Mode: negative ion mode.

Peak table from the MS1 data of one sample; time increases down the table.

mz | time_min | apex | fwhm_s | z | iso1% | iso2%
447.055 | 4.36 | 1.3e1 | 5 | - | - | -
894.228 | 4.36 | 6.1e0 | 4 | - | - | -
755.230 | 4.36 | 4.7e1 | 3 | - | - | -
739.204 | 4.36 | 3.2e1 | 2 | - | - | -
183.015 | 4.36 | 1.3e1 | 5 | - | - | -
761.264 | 4.36 | 1.3e1 | 3 | - | - | -
115.920 | 4.36 | 1.1e1 | 5 | - | - | -
127.867 | 4.36 | 7.1e0 | 3 | - | - | -
649.206 | 4.36 | 6.6e0 | 4 | - | - | -
852.148 | 4.37 | 3.0e1 | 3 | - | - | -
478.082 | 4.37 | 2.0e1 | 3 | - | - | -
117.933 | 4.38 | 1.0e1 | 5 | - | - | -
132.868 | 4.38 | 6.1e0 | 6 | - | - | -
431.197 | 4.39 | 3.4e1 | 4 | - | - | -
477.065 | 4.39 | 1.3e1 | 5 | - | - | -
520.061 | 4.39 | 9.1e0 | 4 | - | - | -
611.192 | 4.40 | 3.6e1 | 2 | - | - | -
531.114 | 4.40 | 2.6e1 | 4 | - | - | -
485.111 | 4.40 | 2.3e1 | 2 | - | - | -
481.096 | 4.40 | 1.4e1 | 4 | - | - | -
825.281 | 4.41 | 1.1e1 | 4 | - | - | -
541.099 | 4.41 | 9.3e0 | 5 | - | - | -
662.180 | 4.41 | 7.1e0 | 5 | - | - | -
767.167 | 4.42 | 1.9e1 | 4 | - | - | -
739.219 | 4.44 | 2.2e1 | 4 | - | - | -
767.140 | 4.44 | 1.1e1 | 4 | - | - | -
103.918 | 4.44 | 1.0e1 | 4 | - | - | -
174.871 | 4.44 | 7.4e0 | 4 | - | - | -
218.861 | 4.44 | 7.1e0 | 7 | - | - | -
815.327 | 4.47 | 2.0e1 | 3 | - | - | -
618.259 | 4.47 | 2.0e1 | 3 | - | - | -
127.871 | 4.47 | 6.1e0 | 4 | - | - | -
183.012 | 4.47 | 1.4e1 | 4 | - | - | -
168.840 | 4.50 | 1.5e1 | 6 | - | - | -
659.933 | 4.50 | 7.1e0 | 3 | - | - | -
423.195 | 4.51 | 4.1e1 | 4 | - | - | -
511.053 | 4.51 | 3.3e1 | 4 | - | - | -
152.893 | 4.51 | 2.9e1 | 5 | - | - | -
445.036 | 4.51 | 2.9e1 | 3 | - | - | -
982.072 | 4.51 | 2.5e1 | 3 | - | - | -
574.968 | 4.51 | 2.5e1 | 3 | - | - | -
170.830 | 4.51 | 2.2e1 | 5 | - | - | -
978.129 | 4.51 | 2.2e1 | 4 | - | - | -
547.990 | 4.52 | 6.4e1 | 5 | - | - | -
545.977 | 4.52 | 3.9e1 | 3 | - | - | -
500.977 | 4.52 | 1.2e1 | 5 | - | - | -
875.186 | 4.52 | 1.1e1 | 4 | - | - | -
567.971 | 4.52 | 1.0e1 | 3 | - | - | -
115.922 | 4.52 | 1.7e1 | 6 | - | - | -
534.980 | 4.53 | 2.2e1 | 4 | - | - | -
486.120 | 4.56 | 2.9e1 | 4 | - | - | -
179.057 | 4.56 | 1.8e1 | 3 | - | - | -
512.050 | 4.57 | 5.5e1 | 3 | - | - | -
421.164 | 4.57 | 4.3e1 | 3 | - | - | -
102.948 | 4.57 | 2.4e1 | 4 | - | - | -
117.927 | 4.57 | 1.1e1 | 9 | - | - | -
487.107 | 4.58 | 2.5e1 | 4 | - | - | -
428.039 | 4.58 | 1.5e1 | 3 | - | - | -
146.936 | 4.58 | 1.2e1 | 6 | - | - | -
817.271 | 4.58 | 1.2e1 | 3 | - | - | -
136.870 | 4.58 | 6.1e0 | 5 | - | - | -
703.049 | 4.59 | 1.0e1 | 4 | - | - | -
183.015 | 4.60 | 1.4e1 | 4 | - | - | -
103.921 | 4.60 | 1.0e1 | 8 | - | - | -
777.247 | 4.61 | 1.5e1 | 4 | - | - | -
685.046 | 4.61 | 1.4e1 | 5 | - | - | -
957.346 | 4.62 | 8.1e0 | 4 | - | - | -
183.011 | 4.63 | 1.5e1 | 4 | - | - | -
217.866 | 4.63 | 6.6e0 | 4 | - | - | -
975.377 | 4.63 | 4.2e1 | 4 | 1 | 60 | -
372.038 | 4.63 | 1.2e1 | 4 | - | - | -
145.934 | 4.63 | 7.4e0 | 5 | - | - | -
959.368 | 4.64 | 5.8e1 | 3 | 1 | 51 | -
117.930 | 4.64 | 9.7e0 | 4 | - | - | -
465.066 | 4.64 | 8.8e0 | 3 | - | - | -
1028.287 | 4.65 | 8.1e0 | 3 | - | - | -
730.226 | 4.65 | 6.1e0 | 6 | - | - | -
427.201 | 4.66 | 1.7e1 | 4 | - | - | -
753.224 | 4.68 | 2.9e1 | 3 | - | - | -
943.327 | 4.68 | 1.2e1 | 2 | - | - | -
173.872 | 4.68 | 1.0e1 | 6 | - | - | -
134.866 | 4.68 | 7.1e0 | 6 | - | - | -
620.111 | 4.68 | 3.0e1 | 4 | - | - | -
754.248 | 4.68 | 1.1e1 | 4 | - | - | -
805.236 | 4.68 | 7.1e0 | 4 | - | - | -
522.203 | 4.69 | 2.0e1 | 3 | - | - | -
360.149 | 4.70 | 1.5e1 | 2 | - | - | -
419.156 | 4.71 | 8.1e0 | 5 | - | - | -
183.017 | 4.72 | 1.7e1 | 6 | - | - | -
161.044 | 4.73 | 9.6e0 | 7 | - | - | -
116.930 | 4.74 | 4.2e1 | 6 | - | - | -
102.949 | 4.74 | 2.3e1 | 12 | - | - | -
115.919 | 4.74 | 1.6e1 | 4 | - | - | -
103.925 | 4.74 | 8.1e0 | 4 | - | - | -
779.296 | 4.74 | 8.0e0 | 6 | - | - | -
717.273 | 4.76 | 3.1e1 | 6 | - | - | -
207.011 | 4.77 | 2.9e1 | 5 | - | - | -
134.870 | 4.77 | 1.2e1 | 3 | - | - | -
136.874 | 4.77 | 1.2e1 | 3 | - | - | -
581.195 | 4.77 | 7.1e0 | 3 | - | - | -
